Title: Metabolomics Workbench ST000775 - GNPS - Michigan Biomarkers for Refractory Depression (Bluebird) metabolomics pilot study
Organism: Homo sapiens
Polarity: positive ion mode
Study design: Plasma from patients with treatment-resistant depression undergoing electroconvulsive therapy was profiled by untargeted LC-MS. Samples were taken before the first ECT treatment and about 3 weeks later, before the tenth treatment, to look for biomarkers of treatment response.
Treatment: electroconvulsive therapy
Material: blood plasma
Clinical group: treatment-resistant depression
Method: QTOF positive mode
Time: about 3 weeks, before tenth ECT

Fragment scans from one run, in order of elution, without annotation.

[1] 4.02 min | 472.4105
472.406   999
437.357   36
421.311   141
413.259   210
409.396   140
373.416   67
195.044   48
100.108   52
59.067   44
59.061   227

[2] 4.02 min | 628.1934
628.193   536
611.173   58
593.155   62
445.118   270
429.091   135
371.101   950
355.070   999
341.019   165
297.081   86
281.050   156
266.999   188
223.064   272
207.029   72

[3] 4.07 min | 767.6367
767.630   525
750.609   295
483.353   999
291.217   40
233.175   67
175.132   91
117.092   53

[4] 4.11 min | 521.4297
521.436   983
504.304   151
503.380   201
503.344   150
462.322   252
461.230   48
461.166   48
391.300   88
356.973   369
197.046   63
196.037   305
195.034   999
177.106   178
134.982   104
116.967   151
59.064   309

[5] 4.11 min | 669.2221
669.221   999
644.466   38
625.152   50
616.162   49
596.375   191
596.358   246
548.986   35
441.996   42
279.094   118
219.199   39
219.175   910
195.032   33
59.063   178

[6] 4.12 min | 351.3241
333.196   188
292.995   353
291.094   352
263.070   668
244.929   967
232.983   629
148.891   377
146.872   999
139.115   486
125.091   346
98.976   307
59.062   79

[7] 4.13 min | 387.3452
369.330   999
341.320   183
327.102   627
327.079   627
267.268   162
262.952   80
217.014   292
195.033   469
193.019   138
109.103   155
95.084   290
85.101   46
85.066   512
71.087   167
59.062   228

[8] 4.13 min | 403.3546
386.323   111
386.298   111
385.350   999
342.970   943
277.216   188
240.901   263
212.936   330
209.153   327
167.149   73
81.071   255

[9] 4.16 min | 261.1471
201.059   163
201.046   77
200.972   77
177.013   126
160.040   94
160.001   237
159.034   231
159.000   235
141.008   241
140.002   308
99.978   224
98.976   999
54.988   55

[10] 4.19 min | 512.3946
512.398   999
495.384   901
435.358   500
421.362   62
417.349   245
390.974   415
344.911   56
327.227   109
311.235   53
304.875   105
221.128   134
209.092   174
179.135   40
155.067   224
133.096   242
59.065   69

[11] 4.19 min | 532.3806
497.401   424
497.378   999
473.300   165
370.330   512
338.148   70
313.278   404
259.147   122
195.037   212
100.114   114

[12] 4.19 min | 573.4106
573.403   999
556.334   38
513.261   74
195.039   80
59.065   106

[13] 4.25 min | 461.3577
419.375   999
419.350   928
401.329   89
275.241   294
195.033   186
155.072   55
153.053   733
71.086   37
59.062   136

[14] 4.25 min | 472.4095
472.409   999
413.272   193
149.030   23
59.062   718

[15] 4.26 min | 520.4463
520.442   999
502.357   106
502.346   177
462.391   102
347.283   59
184.072   161
177.056   84
104.107   145
89.065   15
59.064   171

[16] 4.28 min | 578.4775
578.477   915
561.485   999
543.476   262
525.466   96
479.371   731
461.359   138
449.364   37
419.395   55
419.363   43
419.346   154
405.301   45
335.259   40
307.231   41
279.235   43
279.193   51
195.033   41
177.092   42
100.112   87

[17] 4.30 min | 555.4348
511.293   240
497.277   197
495.235   493
451.281   282
435.033   277
433.274   166
391.252   613
390.990   473
390.968   263
374.942   309
372.102   999
371.102   256
356.077   251
355.067   501
281.048   223
268.007   536
223.060   264
59.063   725

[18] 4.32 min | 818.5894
818.590   999
800.579   281
800.501   37
800.465   22
758.377   11
430.401   12
184.072   198

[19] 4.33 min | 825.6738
825.678   779
808.647   326
541.395   999
349.258   31
291.216   47
233.174   59
175.135   81
117.092   42

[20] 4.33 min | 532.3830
532.389   999
515.354   108
413.326   145
412.269   97
370.334   618
370.275   183
352.338   179
352.273   178
352.258   67
351.264   86
335.303   87
307.296   167
289.292   162
195.038   100
195.031   100
100.114   71
71.088   60
57.073   81

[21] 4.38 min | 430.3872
430.386   999
412.379   16
297.278   127
174.149   135
156.138   36
116.109   7
98.098   11

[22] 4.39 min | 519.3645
519.366   999
517.756   35
501.351   347
484.378   43
441.327   14
347.287   59
308.263   15
195.036   49
177.072   20
177.052   86
116.964   11
59.061   18

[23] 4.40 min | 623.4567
623.455   999
606.413   16
606.325   8
606.291   14
581.323   8
565.359   8
563.194   22
445.351   20
429.391   26
429.280   13
415.016   13
371.056   93
371.035   18
253.092   20
251.113   10
195.027   13
184.068   22
59.063   122

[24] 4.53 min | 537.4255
537.422   999
535.739   24
504.108   58
469.166   17
417.187   10
417.153   38
372.942   20
282.053   70
281.060   19
238.998   36
195.032   91
160.993   7
69.071   6
59.063   208

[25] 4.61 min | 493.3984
493.393   999
476.313   67
476.300   195
433.024   63
420.246   42
420.235   115
377.289   59
364.169   39
363.167   39
321.028   36
308.102   36
238.997   188
217.014   30
195.029   57
59.062   717

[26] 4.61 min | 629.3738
629.378   125
612.507   33
612.475   122
486.343   55
446.134   54
445.119   45
444.381   73
372.097   129
371.098   53
356.068   176
355.070   101
297.070   39
281.057   41
267.991   37
223.062   46
207.029   52
195.036   999
116.968   74

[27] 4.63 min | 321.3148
303.315   892
303.298   694
238.997   616
219.232   674
217.019   168
157.032   999
125.132   509
125.100   382
109.096   119
97.106   505
95.092   500
95.083   278
83.088   830
81.072   615
57.076   86
55.058   169

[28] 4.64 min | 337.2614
279.092   999
277.023   159
216.964   101
201.042   291
173.067   54
158.994   35
143.119   33
109.104   57
59.063   222

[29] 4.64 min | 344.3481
344.349   999
327.210   105
327.077   978
251.052   55
250.993   61
233.042   30
228.101   64
215.028   77
175.015   46

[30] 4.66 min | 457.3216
440.262   169
396.990   999
359.963   44
352.938   65
335.052   42
315.014   68
314.990   525
296.192   79
295.178   59
293.015   118
292.998   164
263.084   156
250.989   195
238.999   107
232.983   323
198.989   81
146.867   42
59.063   109

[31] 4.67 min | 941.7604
941.762   925
924.743   163
924.713   113
657.480   999
407.296   33
349.256   38
291.217   59
233.174   88
175.134   77

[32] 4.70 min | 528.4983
528.502   999
511.429   230
511.419   186
511.408   71
510.339   141
493.371   70
493.333   174
487.370   138
479.356   137
469.371   102
469.357   119
468.345   152
363.322   149
329.208   298
328.206   114
133.087   90
100.112   564
59.063   920

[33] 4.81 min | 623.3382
567.252   819
566.251   208
511.190   999
510.188   507
509.182   80
455.126   275
454.125   212
337.184   102
336.182   127
335.177   80
281.120   67
280.118   144
279.115   105
273.212   64
272.209   85
271.206   64
224.057   121
223.052   142

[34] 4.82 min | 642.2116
625.322   999
624.318   150
569.256   126
568.254   47
513.197   117
512.193   122
511.188   35
456.130   35

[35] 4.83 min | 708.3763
708.377   999
643.282   5
621.308   145
565.241   15
509.180   19
88.077   109

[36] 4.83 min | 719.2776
719.275   999
701.563   25
701.538   21
661.518   15
184.073   488

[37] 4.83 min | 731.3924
731.386   877
713.490   44
659.270   85
646.303   42
643.286   94
414.325   50
414.309   50
184.072   194
111.092   999

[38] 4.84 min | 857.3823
857.388   415
237.082   999
195.035   234

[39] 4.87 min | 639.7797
623.318   177
622.311   999
567.250   30
566.250   290
565.247   47
511.187   34
510.188   383
509.184   135
454.126   104
453.122   62
336.181   55
335.176   47
280.118   45
279.114   52
272.209   38
224.055   37
223.052   69

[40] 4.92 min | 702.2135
702.212   999
685.174   46
667.185   65
667.164   104
644.318   57
644.294   217
643.295   234
519.132   59
445.120   472
429.088   515
371.101   713
355.070   816
341.018   371
297.081   101
281.051   250
267.003   130
223.064   130
184.073   640

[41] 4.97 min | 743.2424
743.242   999
684.473   16
683.482   21
683.461   47
683.395   16
683.275   21
683.139   16
650.458   20
623.422   35
574.979   19
569.187   10
195.049   8
184.088   11
184.072   46
59.062   134

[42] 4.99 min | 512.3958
512.400   999
495.367   442
449.359   141
435.350   685
421.366   179
419.352   454
417.338   188
407.361   314
407.344   344
391.356   320
389.332   126
381.334   125
379.358   90
375.319   293
335.331   210
327.201   181
133.088   90
125.059   113

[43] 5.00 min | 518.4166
518.420   999
483.412   27
483.384   27
460.400   91
460.386   65
459.229   169
443.344   51
421.358   37
387.986   36
313.274   21
280.193   17
280.179   30
181.089   24
100.113   522
83.088   53

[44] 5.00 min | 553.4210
553.415   999
461.378   31
449.014   17
433.042   20
419.349   69
195.030   34
59.089   18
59.063   447

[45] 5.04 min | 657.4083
657.415   362
597.421   34
558.464   105
558.440   69
468.378   43
195.036   999
116.968   88

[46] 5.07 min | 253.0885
253.088   105
195.036   999
134.978   53
116.969   596
59.063   334

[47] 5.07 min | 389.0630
389.063   71
371.053   175
195.036   999
134.978   56
116.968   299

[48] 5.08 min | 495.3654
495.372   488
419.351   999
419.324   100
374.993   181
217.018   64
169.055   93
153.054   149
125.060   100
59.063   61

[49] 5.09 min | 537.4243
455.363   176
455.344   264
455.319   351
239.004   127
195.038   460
59.063   999

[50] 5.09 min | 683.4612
683.463   999
623.325   147
623.308   147
510.188   88
494.408   29
253.093   62
195.044   73
195.031   36
59.063   221

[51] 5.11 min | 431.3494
237.084   999
195.035   779
134.980   67
116.970   231

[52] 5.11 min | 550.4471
515.450   999
195.044   615
100.114   440
88.076   810
59.064   150

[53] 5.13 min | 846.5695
828.576   430
816.489   356
811.521   461
788.638   420
788.597   618
786.525   559
786.422   978
786.397   326
698.539   999
697.538   801
661.602   256
413.269   405
389.064   393
383.326   341
371.057   672
195.041   441
184.073   501
184.067   434

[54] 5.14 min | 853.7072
853.708   507
836.696   265
836.659   93
836.614   54
835.599   90
699.525   79
697.539   48
697.510   85
639.455   51
638.454   85
541.392   999
349.250   33
291.221   101
233.177   56
184.077   50
175.132   88
117.093   46

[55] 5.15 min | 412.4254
412.421   806
395.401   167
395.313   100
382.252   66
352.051   537
311.010   119
293.012   550
292.991   115
250.997   133
232.982   999
218.020   595
217.015   798
195.036   141
149.024   82
148.889   62
146.869   61
100.111   264
59.063   762

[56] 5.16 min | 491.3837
491.388   999
394.354   187
195.042   44
177.117   21
100.122   47
100.110   31
59.062   492

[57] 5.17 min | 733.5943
733.592   142
675.543   999
184.074   358

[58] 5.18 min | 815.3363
815.338   999
797.066   74
697.522   37
639.456   55
638.465   37
621.061   67
621.032   129
603.023   212
564.332   32
538.507   45
427.003   107
195.036   893
184.072   59
116.970   63

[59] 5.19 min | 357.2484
357.249   999
348.262   50
348.245   399
340.359   66
340.340   91
296.956   31
264.274   88
236.241   175
222.025   13
184.076   37
180.963   91
163.123   34
162.947   398
118.920   83
77.042   24
71.087   23
59.064   31
55.070   13

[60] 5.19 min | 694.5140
694.517   999
665.022   12
664.987   43
664.970   13
654.410   38
624.412   25
579.536   346
492.474   61
475.457   19
474.468   77
448.779   26
407.264   18
280.260   20
252.236   18
184.074   23

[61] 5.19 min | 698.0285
698.028   35
639.454   336
638.447   999
515.460   239
514.458   748
146.982   31

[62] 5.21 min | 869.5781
869.572   217
675.543   999
184.074   230

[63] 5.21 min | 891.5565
891.550   163
697.520   999
638.450   151
514.458   51

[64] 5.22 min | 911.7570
911.751   761
894.724   288
599.434   999
291.218   54
233.178   63
175.133   79

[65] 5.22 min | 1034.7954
1034.806   190
698.519   42
697.521   999
638.459   130
638.438   70
514.456   65

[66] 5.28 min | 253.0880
253.090   136
195.036   999
134.979   58
116.969   748
114.952   33
88.938   30
59.063   452

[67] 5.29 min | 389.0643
389.066   80
371.055   245
195.036   999
134.980   39
116.968   287

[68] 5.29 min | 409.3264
392.289   999
391.397   57
391.371   115
391.315   115
391.295   230
280.157   97
215.125   43
209.134   42
195.035   365
179.106   117
173.087   115
165.089   75
150.028   491
149.028   415

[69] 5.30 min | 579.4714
579.468   999
562.487   309
544.494   138
526.470   109
512.215   80
503.419   53
445.389   88
445.376   75
445.361   241
429.393   98
429.360   307
165.099   15
59.062   153

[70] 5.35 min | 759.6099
759.609   152
701.558   999
184.074   316

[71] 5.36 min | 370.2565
370.256   999
361.261   192
355.270   21
353.343   48
294.214   28
264.270   12
262.259   55
262.250   138
252.153   17
222.020   60
180.958   29
162.947   235
136.938   17
124.126   12
118.925   23
118.918   20
104.105   33
86.095   32

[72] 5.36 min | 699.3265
697.500   504
540.475   222
514.449   216
195.033   999
184.071   388
134.981   111
59.063   110

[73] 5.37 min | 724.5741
665.470   999
664.466   112
541.478   703
540.473   158

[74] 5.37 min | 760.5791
702.561   999
701.559   85
185.077   43
184.074   289
